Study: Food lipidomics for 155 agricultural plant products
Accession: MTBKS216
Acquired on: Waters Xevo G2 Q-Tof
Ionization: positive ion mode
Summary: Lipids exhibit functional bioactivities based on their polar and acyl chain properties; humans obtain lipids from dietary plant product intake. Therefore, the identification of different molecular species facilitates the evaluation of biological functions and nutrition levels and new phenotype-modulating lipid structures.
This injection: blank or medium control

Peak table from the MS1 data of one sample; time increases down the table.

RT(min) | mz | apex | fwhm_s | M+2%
7.05 | 688.504 | 1.2e2 | 3 | -
7.06 | 199.163 | 2.2e2 | 1 | -
7.07 | 279.156 | 2.6e2 | 3 | -
7.07 | 413.277 | 2.7e2 | 3 | -
7.07 | 714.519 | 2.3e2 | 3 | -
7.07 | 139.055 | 1.2e2 | 3 | -
7.07 | 198.999 | 3.2e2 | 3 | -
7.07 | 118.086 | 2.1e2 | 3 | -
7.07 | 183.103 | 2.0e2 | 1 | -
7.07 | 301.221 | 1.8e2 | 1 | -
7.08 | 371.104 | 2.6e2 | 2 | -
7.08 | 169.136 | 2.4e2 | 3 | -
7.08 | 129.104 | 3.4e2 | 2 | -
7.09 | 241.206 | 2.0e2 | 1 | -
7.09 | 171.137 | 4.8e2 | 1 | -
7.09 | 153.088 | 3.8e2 | 3 | -
7.09 | 251.128 | 2.3e2 | 4 | -
7.09 | 171.104 | 1.3e2 | 3 | -
7.10 | 427.379 | 2.4e2 | 2 | -
7.10 | 157.100 | 1.4e2 | 4 | -
7.10 | 279.166 | 2.4e2 | 4 | -
7.10 | 690.496 | 2.2e2 | 2 | -
7.10 | 183.148 | 1.8e2 | 2 | -
7.10 | 156.113 | 1.5e2 | 2 | -
7.10 | 140.993 | 1.4e2 | 2 | -
7.11 | 338.337 | 4.7e2 | 2 | -
7.11 | 139.045 | 1.7e2 | 3 | -
7.12 | 111.093 | 1.3e2 | 3 | -
7.13 | 139.051 | 2.1e2 | 2 | -
7.13 | 413.267 | 2.6e2 | 2 | -
7.13 | 234.056 | 2.0e2 | 2 | -
7.14 | 209.084 | 4.1e2 | 2 | -
7.14 | 199.178 | 2.4e2 | 2 | -
7.14 | 251.132 | 1.8e2 | 3 | -
7.14 | 279.162 | 5.4e2 | 1 | -
7.14 | 158.153 | 1.6e2 | 2 | -
7.14 | 327.074 | 1.4e2 | 2 | -
7.14 | 151.119 | 1.2e2 | 2 | -
7.15 | 392.286 | 5.1e2 | 2 | -
7.15 | 129.107 | 1.9e2 | 4 | -
7.15 | 198.158 | 1.6e2 | 3 | -
7.16 | 338.347 | 3.6e2 | 2 | -
7.16 | 149.019 | 3.3e2 | 3 | -
7.16 | 213.146 | 2.7e2 | 1 | -
7.16 | 167.032 | 4.1e2 | 1 | -
7.16 | 199.164 | 3.7e2 | 1 | -
7.16 | 241.203 | 2.8e2 | 3 | -
7.16 | 297.076 | 2.6e2 | 2 | -
7.16 | 427.384 | 2.5e2 | 2 | -
7.16 | 726.650 | 2.3e2 | 3 | -
7.17 | 207.152 | 2.2e2 | 2 | -
7.17 | 279.093 | 1.8e2 | 1 | -
7.17 | 139.124 | 1.6e2 | 2 | -
7.17 | 171.149 | 5.1e2 | 4 | -
7.17 | 279.159 | 3.5e2 | 1 | -
7.17 | 427.374 | 3.4e2 | 2 | -
7.17 | 198.162 | 1.8e2 | 2 | -
7.18 | 169.130 | 3.3e2 | 2 | -
7.18 | 171.129 | 1.2e2 | 3 | -
7.19 | 167.111 | 1.5e2 | 3 | -
7.19 | 271.277 | 1.2e2 | 3 | -
7.20 | 194.123 | 1.2e2 | 2 | -
7.21 | 209.078 | 2.7e2 | 2 | -
7.21 | 259.196 | 1.4e2 | 2 | -
7.21 | 139.049 | 1.3e2 | 1 | -
7.21 | 714.496 | 2.9e2 | 2 | -
7.21 | 129.102 | 2.6e2 | 10 | -
7.22 | 392.285 | 5.5e2 | 2 | -
7.22 | 209.083 | 4.4e2 | 2 | -
7.22 | 157.087 | 1.8e2 | 2 | -
7.22 | 130.047 | 2.3e2 | 2 | -
7.22 | 158.150 | 1.7e2 | 3 | -
7.23 | 338.340 | 5.1e2 | 2 | -
7.23 | 207.153 | 2.2e2 | 2 | -
7.24 | 111.115 | 2.7e2 | 3 | -
7.24 | 129.106 | 2.6e2 | 1 | -
7.24 | 279.157 | 5.0e2 | 2 | -
7.24 | 764.664 | 1.8e2 | 2 | -
7.25 | 714.511 | 2.9e2 | 3 | -
7.25 | 171.133 | 2.0e2 | 2 | -
7.27 | 764.692 | 2.6e2 | 1 | -
7.27 | 171.155 | 3.4e2 | 2 | -
7.27 | 752.675 | 2.5e2 | 3 | -
7.27 | 199.135 | 1.3e2 | 2 | -
7.28 | 419.317 | 2.3e2 | 1 | -
7.28 | 217.107 | 1.8e2 | 2 | -
7.28 | 691.507 | 1.2e2 | 6 | -
7.28 | 980.260 | 4.2e2 | 2 | -
7.28 | 219.172 | 2.3e2 | 2 | -
7.28 | 207.161 | 2.2e2 | 2 | -
7.29 | 219.177 | 2.1e2 | 3 | -
7.29 | 871.552 | 1.9e2 | 3 | -
7.29 | 139.120 | 1.7e2 | 2 | -
7.29 | 413.270 | 2.3e2 | 2 | -
7.30 | 149.029 | 5.3e2 | 1 | -
7.30 | 981.267 | 3.5e2 | 4 | -
7.31 | 338.337 | 4.1e2 | 3 | -
7.31 | 129.103 | 2.3e2 | 3 | -
7.31 | 279.166 | 2.5e2 | 3 | -
7.31 | 130.052 | 2.2e2 | 7 | -
7.32 | 129.062 | 1.4e2 | 2 | -
7.32 | 167.042 | 3.1e2 | 2 | -
7.33 | 199.000 | 1.6e2 | 1 | -
7.33 | 169.133 | 2.8e2 | 2 | -
7.33 | 419.304 | 2.0e2 | 3 | -
7.34 | 714.503 | 2.0e2 | 3 | -
7.34 | 371.311 | 2.0e2 | 4 | -
7.35 | 752.644 | 1.3e2 | 2 | -
7.35 | 251.131 | 4.3e2 | 1 | -
7.35 | 271.274 | 1.4e2 | 3 | -
7.36 | 118.090 | 2.0e2 | 1 | -
7.36 | 740.669 | 1.9e2 | 2 | -
7.36 | 392.290 | 5.4e2 | 2 | -
7.36 | 207.159 | 3.4e2 | 2 | -
7.36 | 139.127 | 2.5e2 | 2 | -
7.36 | 169.087 | 2.1e2 | 2 | -
7.37 | 199.173 | 2.7e2 | 4 | -
7.37 | 923.322 | 2.5e2 | 2 | -
7.37 | 241.705 | 2.1e2 | 2 | -
7.37 | 427.370 | 1.8e2 | 3 | -
7.37 | 125.108 | 1.4e2 | 3 | -
7.37 | 129.106 | 4.0e2 | 1 | -
7.38 | 690.520 | 2.7e2 | 2 | -
7.38 | 740.696 | 3.2e2 | 2 | -
7.38 | 924.297 | 2.1e2 | 2 | -
7.39 | 925.304 | 3.5e2 | 1 | -
7.39 | 191.065 | 2.7e2 | 3 | -
7.39 | 265.139 | 2.1e2 | 2 | -
7.39 | 158.154 | 1.4e2 | 3 | -
7.40 | 920.316 | 5.6e2 | 3 | -
7.40 | 195.121 | 2.3e2 | 2 | -
7.40 | 688.493 | 2.2e2 | 3 | -
7.40 | 167.109 | 2.1e2 | 3 | -
7.40 | 183.099 | 1.6e2 | 2 | -
7.40 | 234.054 | 1.3e2 | 3 | -
7.40 | 139.054 | 1.3e2 | 2 | -
7.40 | 338.332 | 3.7e2 | 3 | -
7.40 | 188.201 | 1.3e2 | 4 | -
7.40 | 153.129 | 1.6e2 | 2 | -
7.41 | 171.128 | 1.5e2 | 3 | -
7.41 | 338.342 | 3.4e2 | 3 | -
7.41 | 191.070 | 2.5e2 | 2 | -
7.42 | 922.317 | 3.2e2 | 2 | -
7.42 | 209.088 | 2.2e2 | 4 | -
7.42 | 130.052 | 2.5e2 | 6 | -
7.42 | 714.507 | 1.8e2 | 4 | -
7.43 | 217.112 | 2.3e2 | 2 | -
7.43 | 207.161 | 4.6e2 | 2 | -
7.43 | 209.083 | 2.5e2 | 1 | -
7.43 | 280.160 | 2.3e2 | 1 | -
7.43 | 573.493 | 1.8e2 | 3 | -
7.43 | 413.264 | 1.6e2 | 3 | -
7.44 | 688.494 | 1.4e2 | 2 | -
7.44 | 219.179 | 1.4e2 | 3 | -
7.44 | 207.155 | 2.9e2 | 2 | -
7.44 | 371.313 | 2.4e2 | 2 | -
7.44 | 226.181 | 1.8e2 | 2 | -
7.45 | 153.094 | 2.9e2 | 2 | -
7.45 | 129.103 | 2.6e2 | 4 | -
7.45 | 267.150 | 1.4e2 | 1 | -
7.45 | 198.165 | 1.8e2 | 2 | -
7.46 | 871.589 | 2.9e2 | 3 | -
7.46 | 279.160 | 5.6e2 | 2 | -
7.46 | 740.681 | 3.2e2 | 7 | -
7.46 | 741.675 | 2.3e2 | 2 | -
7.46 | 167.035 | 5.1e2 | 5 | -
7.46 | 209.077 | 2.0e2 | 2 | -
7.47 | 171.129 | 1.9e2 | 2 | -
7.48 | 279.092 | 1.6e2 | 3 | -
7.48 | 754.673 | 2.6e2 | 2 | -
7.48 | 251.127 | 2.2e2 | 5 | -
7.48 | 209.087 | 2.0e2 | 3 | -
7.48 | 156.116 | 1.3e2 | 2 | -
7.49 | 155.085 | 2.1e2 | 2 | -
7.49 | 183.154 | 1.9e2 | 3 | -
7.49 | 171.153 | 4.0e2 | 2 | -
7.49 | 767.687 | 3.3e2 | 2 | -
7.49 | 139.121 | 1.2e2 | 2 | -
7.49 | 155.069 | 4.3e2 | 2 | -
7.50 | 393.297 | 1.4e2 | 2 | -
7.51 | 392.281 | 4.8e2 | 2 | -
7.51 | 167.038 | 3.7e2 | 1 | -
7.51 | 714.510 | 1.9e2 | 3 | -
7.51 | 131.107 | 1.5e2 | 3 | -
7.51 | 712.486 | 2.1e2 | 2 | -
7.51 | 118.086 | 1.6e2 | 1 | -
7.52 | 279.160 | 4.5e2 | 3 | -
7.52 | 251.131 | 2.1e2 | 2 | -
7.52 | 129.106 | 2.1e2 | 2 | -
7.52 | 393.283 | 1.9e2 | 2 | -
7.52 | 691.518 | 1.5e2 | 2 | -
7.53 | 690.510 | 2.0e2 | 7 | -
7.53 | 209.081 | 1.6e2 | 2 | -
7.53 | 279.156 | 4.5e2 | 4 | -
7.53 | 279.098 | 2.0e2 | 3 | -
7.54 | 338.347 | 4.7e2 | 4 | -
7.54 | 169.134 | 4.2e2 | 2 | -
7.54 | 427.380 | 2.8e2 | 6 | -
7.54 | 171.138 | 3.0e2 | 3 | -
7.54 | 241.202 | 2.5e2 | 5 | -
